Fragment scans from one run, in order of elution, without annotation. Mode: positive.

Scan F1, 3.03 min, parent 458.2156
mz,intensity
381.1306,100
399.1418,54
369.1302,19
400.1467,19
382.1342,18
370.1331,9
458.2154,8
366.1074,6
383.1331,5
162.0637,5
401.1515,5
309.1071,5
245.0974,3
349.0991,3
137.0575,3

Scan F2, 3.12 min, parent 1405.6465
mz,intensity
289.2145,100
163.0586,34
145.0487,30
433.3288,25
325.1107,23
595.3819,21
290.2175,17
271.2037,16
451.2666,15
415.3172,8
127.0379,8
434.3317,7
596.3854,7
757.4361,6
253.1934,5
161.1309,5
167.1052,4
452.2692,4
272.2067,4
758.4379,3
326.1147,3
289.0894,3
115.0750,3
164.0622,3
416.3209,2
97.0287,2
291.2202,2
597.3859,2
487.1635,2
146.0521,2
109.0649,1
431.3141,1
109.0275,1
301.2501,1
613.3196,1
253.0664,1

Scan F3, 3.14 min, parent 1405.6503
mz,intensity
289.2144,100
163.0589,40
145.0487,35
433.3293,27
325.1102,21
290.2174,19
271.2033,19
595.3813,18
451.2673,14
127.0378,10
434.3322,9
415.3167,8
253.1922,7
596.3849,7
167.1048,6
161.1308,6
757.4369,5
452.2702,5
289.0889,4
97.0284,4
146.0522,3
115.0752,3
272.2062,3
326.1126,3
416.3219,3
291.2203,2
758.4371,2
109.0652,2
164.0629,2
301.2490,2
435.3339,2
271.0781,2
269.1380,1
559.3632,1
147.1152,1
433.2578,1

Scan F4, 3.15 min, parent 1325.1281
mz,intensity
289.2144,100
145.0484,39
163.0583,38
433.3282,25
290.2163,21
271.2027,18
325.1097,18
595.3846,18
451.2674,16
434.3326,11
127.0396,8
253.1921,7
167.1055,7
97.0275,6
415.3226,6
115.0748,5
326.1095,5
291.2253,5
161.1312,5
272.2058,5
146.0564,5
452.2669,4
271.0771,4
164.0636,4
289.0940,3

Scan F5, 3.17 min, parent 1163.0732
mz,intensity
289.2133,100
145.0484,37
433.3287,32
163.0582,27
290.2170,26
271.2029,24
451.2679,14
253.1927,12
127.0387,9
434.3329,9
325.1100,9
415.3175,9
161.1312,8
595.3793,8
109.0641,5
452.2679,5
272.2073,4
397.3051,4
254.1945,4
416.3231,4
97.0284,3
596.3813,3
199.1474,3
162.1356,3
168.1070,3
287.1947,3
487.1638,3
1082.5443,3
291.2222,3
109.0274,3
283.2416,3
301.2496,3
1081.5380,3
757.4506,3
435.3312,3
326.1146,3

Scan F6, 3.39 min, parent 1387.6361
mz,intensity
273.2192,100
145.0488,51
163.0592,43
577.3703,37
325.1110,36
255.2090,30
435.2695,26
415.3188,23
274.2220,21
416.3243,20
127.0388,20
417.3364,19
253.1924,17
579.3901,16
271.2032,13
578.3752,12
289.0873,11
161.1299,11
165.0895,10
326.1134,10
580.3925,10
256.2131,8
399.3260,8
739.4229,8
115.0738,7
97.0279,7
109.0313,7
433.2585,7
740.4304,7
397.2986,6
436.2741,6
257.2198,6
597.3232,6
147.1147,5
157.1004,5
741.4384,5

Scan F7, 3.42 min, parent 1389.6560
mz,intensity
273.2193,100
163.0591,71
255.2082,59
417.3339,49
145.0488,48
579.3863,42
325.1102,40
435.2719,37
274.2215,28
127.0385,19
418.3379,16
256.2102,12
580.3885,12
167.1051,9
161.1307,8
741.4378,8
164.0620,8
399.3223,7
436.2777,7
109.0287,6
326.1129,6
742.4458,6
289.0881,5
159.1154,5
285.2555,5
97.0287,5
597.3267,4
115.0754,4
581.3947,4
275.2252,4
487.1624,4
145.1000,3
146.0511,3
269.1302,3
173.1302,3
147.1148,3

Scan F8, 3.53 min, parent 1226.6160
mz,intensity
468.2056,100
469.2089,22
466.1904,22
450.1974,19
1226.6138,18
144.1004,16
163.0592,14
145.0505,12
417.3348,12
306.1537,11
129.0543,10
147.0626,9
273.2179,9
255.2052,8
175.1466,6
246.1320,5
467.1924,5
289.0475,5
418.3338,5
147.1163,5
614.2595,5
271.2394,5
470.2083,5
304.1328,4
451.2005,4
109.0992,4
107.0857,4
97.0310,4
287.0380,4
233.1863,4
169.1181,4
119.0846,4
325.1097,4

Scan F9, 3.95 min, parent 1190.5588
mz,intensity
430.1326,100
268.0797,75
250.0686,69
448.1417,28
431.1358,22
124.0391,21
269.0803,19
127.0382,10
129.0550,10
451.1074,9
106.0300,9
251.0744,9
432.1358,9
232.0595,7
147.0633,7
449.1497,6
271.2428,6
765.4041,6
252.0841,6
166.0458,5
163.1458,5
145.0473,5
408.1141,5
175.1458,5
594.1965,5
407.1103,5
201.1638,4
405.1003,4
109.0283,4
239.0836,4
149.1317,4
174.1352,4
215.1785,4
449.0919,4
111.0434,3
135.1181,3

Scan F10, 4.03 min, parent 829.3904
mz,intensity
250.1524,100
338.1824,19
251.1567,15
356.1922,11
310.1861,11
137.0685,11
829.3920,10
312.2033,10
146.0597,7
120.0791,7
270.1113,7
282.1128,7
293.1225,6
194.1412,6
243.1102,6
225.1001,6
199.1237,6
109.0751,5
177.0524,5

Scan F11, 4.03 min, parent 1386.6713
mz,intensity
177.0524,100
468.2059,78
323.1108,27
450.1968,18
466.1915,16
469.2104,16
145.0291,13
178.0551,12
107.0837,12
306.1519,9
159.1183,8
467.1963,7
111.0444,7
144.1015,7
305.1008,7
324.1143,7
451.1965,6
133.0994,6
430.2610,6
325.1123,6
147.0650,5
756.4460,5
1386.6678,5

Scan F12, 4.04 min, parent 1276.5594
mz,intensity
516.1328,100
268.0790,81
534.1440,52
517.1354,27
250.0692,22
535.1493,17
124.0389,15
252.0830,13
430.1317,12
106.0293,12
269.0819,10
127.0392,10
414.1350,10
310.0896,8
498.1228,8
177.0524,7
207.0622,6
239.0871,6
518.1442,6
109.0279,6
234.0716,6
129.0538,6
284.0817,6
472.1449,5
105.0695,5
215.1784,5
109.1050,5
499.1252,4
149.1268,4
187.1442,4
352.1027,4
135.1160,4
271.2379,4
431.1356,4
536.1542,4
145.0504,4

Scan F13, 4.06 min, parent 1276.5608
mz,intensity
268.0790,100
516.1324,96
534.1437,49
250.0714,35
124.0386,29
517.1321,25
252.0837,21
535.1474,18
271.2380,16
269.0814,15
310.0882,13
498.1271,13
430.1327,13
127.0376,10
215.1783,9
472.1453,9
518.1355,9
129.0533,8
226.0699,8
161.1310,8
166.0479,8
105.0705,7
109.0286,6
431.1333,6
536.1558,6
145.0484,6
130.0549,6
159.1193,6
286.0901,5
201.1619,5
147.1156,5

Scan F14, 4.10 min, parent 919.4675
mz,intensity
177.0530,100
323.1099,20
178.0573,14
145.0278,13
305.0989,9
137.0578,5
306.1012,3
161.1283,3
175.1452,2
215.1750,2
677.9760,2
144.1032,2
231.0671,2
201.1678,2
149.0588,2
789.9868,2

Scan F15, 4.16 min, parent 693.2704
mz,intensity
177.0524,100
261.0259,46
279.0364,43
305.1005,22
321.0470,19
389.0364,19
489.2480,18
306.1020,11
219.0144,10
178.0560,10
145.0275,9
231.0572,9
335.0630,9
201.0046,8
280.0372,7
247.0552,7
303.0356,7
347.0315,7
137.0594,6
369.2007,6
322.0527,6
265.0186,6
490.2500,6
271.2361,5
237.0279,5
159.1157,5
323.1126,5
491.2620,5
262.0288,5
390.0377,5
467.0665,5
455.0806,4
281.0359,4
327.2027,4
194.9958,4
151.0401,4

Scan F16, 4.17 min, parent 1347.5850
mz,intensity
177.0531,100
305.0999,66
323.1104,36
178.0549,13
324.1138,10
306.1021,8
145.0262,7
231.0606,6
339.1011,5
207.0646,4
271.2410,3
137.0581,3
247.0566,3
272.2430,3
469.1683,3
163.0364,3
189.1575,2
243.1006,2
248.0569,2
127.0378,2

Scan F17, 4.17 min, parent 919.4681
mz,intensity
177.0530,100
305.1002,19
145.0264,16
323.1105,16
178.0559,14
306.1033,5
179.0580,4
133.1017,4
137.0603,3
146.0304,3
173.1313,3
324.1151,2

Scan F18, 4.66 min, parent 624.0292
mz,intensity
622.0291,100
540.0054,18
477.9829,6
393.9682,6
475.9889,5
455.9840,4
558.0160,4
624.0297,4
413.9732,3
331.9509,3
415.9684,3
333.9507,2
457.9813,2
541.0076,2
269.9359,2
309.9480,2
352.9430,2
395.9648,2
329.9559,1
291.9356,1
289.9395,1
292.9187,1
248.9186,1
351.9624,1
285.9494,1

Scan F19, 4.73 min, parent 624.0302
mz,intensity
622.0292,100
540.0042,15
477.9868,6
558.0116,6
475.9907,5
415.9677,4
393.9680,4
624.0327,3
455.9860,3
413.9758,3
351.9552,3
331.9484,2
289.9390,2
541.0060,2
373.9653,2
395.9658,2
333.9454,2
416.9587,2
290.0104,2
456.9901,1
291.9352,1
311.9414,1
478.9931,1
353.9553,1
287.9491,1
229.9229,1
329.9584,1
290.9259,1
247.9294,1

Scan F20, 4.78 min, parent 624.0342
mz,intensity
622.0294,100
540.0042,17
477.9877,8
455.9832,8
558.0159,5
415.9689,5
475.9934,4
331.9523,4
393.9695,3
351.9607,3
289.9446,3
541.0098,2
413.9722,2
352.9422,2
353.9537,2
416.9655,2
559.0225,2
624.0331,2
332.9332,2
478.9899,2
329.9514,1
395.9617,1
373.9566,1
274.9364,1
391.9662,1
414.9638,1
290.0016,1

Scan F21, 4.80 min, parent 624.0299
mz,intensity
622.0297,100
540.0043,15
477.9907,7
558.0126,7
475.9935,6
415.9718,4
413.9761,4
393.9685,3
331.9485,3
289.9434,3
455.9868,3
351.9591,3
624.0362,3
373.9594,2
541.0110,2
291.9358,2
457.9873,2
290.9234,2
395.9682,2
245.9348,2
333.9459,2
493.9943,1
247.9285,1
311.9427,1
270.9176,1
622.1152,1

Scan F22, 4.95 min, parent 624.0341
mz,intensity
622.0300,100
540.0042,13
477.9868,9
558.0157,6
393.9673,5
475.9898,5
289.9431,5
413.9718,4
455.9839,4
331.9540,3
457.9753,3
415.9729,2
391.9786,2
541.0118,2
456.9833,2
351.9566,2
290.9254,2
270.9226,2
624.0385,2
247.9335,2
353.9544,2
311.9433,2
243.9393,1
292.9241,1
559.0172,1
329.9538,1

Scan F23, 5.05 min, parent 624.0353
mz,intensity
622.0283,100
540.0054,14
477.9893,8
558.0134,8
393.9699,3
331.9478,3
455.9876,3
475.9902,3
415.9690,3
413.9769,2
541.0051,2
351.9576,2
457.9826,2
624.0349,2
269.9350,2
333.9480,2
373.9614,2
309.9545,2
204.9711,1
411.9829,1
559.0187,1
267.9441,1
476.9828,1
336.9527,1
395.9664,1
274.9283,1

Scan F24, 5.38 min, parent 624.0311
mz,intensity
622.0287,100
540.0068,19
393.9673,7
558.0147,7
477.9888,7
415.9684,4
624.0275,4
475.9906,3
455.9890,3
395.9604,3
125.9895,2
331.9540,2
289.9388,2
167.9980,2
352.9444,2
457.9830,2
269.9349,2
290.9267,2
291.9409,1
354.9414,1

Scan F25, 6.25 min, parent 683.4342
mz,intensity
683.4314,100
683.5283,5

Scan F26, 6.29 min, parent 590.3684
mz,intensity
153.0539,100
170.0802,47
366.1895,39
348.1789,17
277.2157,15
196.0591,14
319.2234,11
154.0577,9
155.1057,7
488.2993,7
197.1146,6
241.1925,6
171.0826,6
367.1936,6
194.0800,6
278.2160,5
364.1755,5
291.2276,5
349.1754,5
135.0437,5
247.2063,5
178.0473,4
135.1157,4
207.1369,4
153.0869,4
346.1660,4
320.2306,3
301.2127,3
260.2038,3
109.1017,3
380.2024,3
156.1086,3
470.2898,3
165.0515,3
105.0701,3
209.1140,3

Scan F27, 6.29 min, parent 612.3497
mz,intensity
510.2798,100
612.3510,91
511.2820,41
388.1744,9
493.2291,6
482.2836,6
341.2117,5

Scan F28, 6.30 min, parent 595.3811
mz,intensity
595.3805,100
153.0576,4

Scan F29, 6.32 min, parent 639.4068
mz,intensity
639.4081,100
553.2924,2

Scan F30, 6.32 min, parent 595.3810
mz,intensity
595.3813,100
509.2693,4
243.1182,3

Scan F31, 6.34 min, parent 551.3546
mz,intensity
551.3542,100
465.2426,3

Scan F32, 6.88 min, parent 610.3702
mz,intensity
508.3010,100
610.3700,74
509.3079,27
386.1906,6
510.2988,5

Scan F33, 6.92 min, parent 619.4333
mz,intensity
540.0032,100
477.9874,50
475.9906,20
558.0187,19
351.9565,18
289.9341,15
455.9879,13
373.9638,13
290.9235,12

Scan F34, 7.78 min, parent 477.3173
mz,intensity
249.1077,100
477.3175,80
250.1091,25
169.0828,7
195.0995,5
185.1200,4

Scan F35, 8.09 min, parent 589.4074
mz,intensity
177.0530,100
178.0564,18
145.0266,13
587.4308,10
109.1007,8
173.1288,7
157.1030,6
121.1028,6
159.1122,5

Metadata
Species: Capsicum annuum
MS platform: maXis
Study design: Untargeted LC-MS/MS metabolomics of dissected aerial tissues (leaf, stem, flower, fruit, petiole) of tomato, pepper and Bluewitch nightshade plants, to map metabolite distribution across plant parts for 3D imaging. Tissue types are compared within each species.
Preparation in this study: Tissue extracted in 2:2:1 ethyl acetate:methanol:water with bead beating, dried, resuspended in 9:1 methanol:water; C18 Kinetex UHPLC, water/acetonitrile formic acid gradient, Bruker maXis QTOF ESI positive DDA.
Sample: material: fruit; method: maXis QTOF, C18, positive mode
Data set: 3D Nightshade MaXis
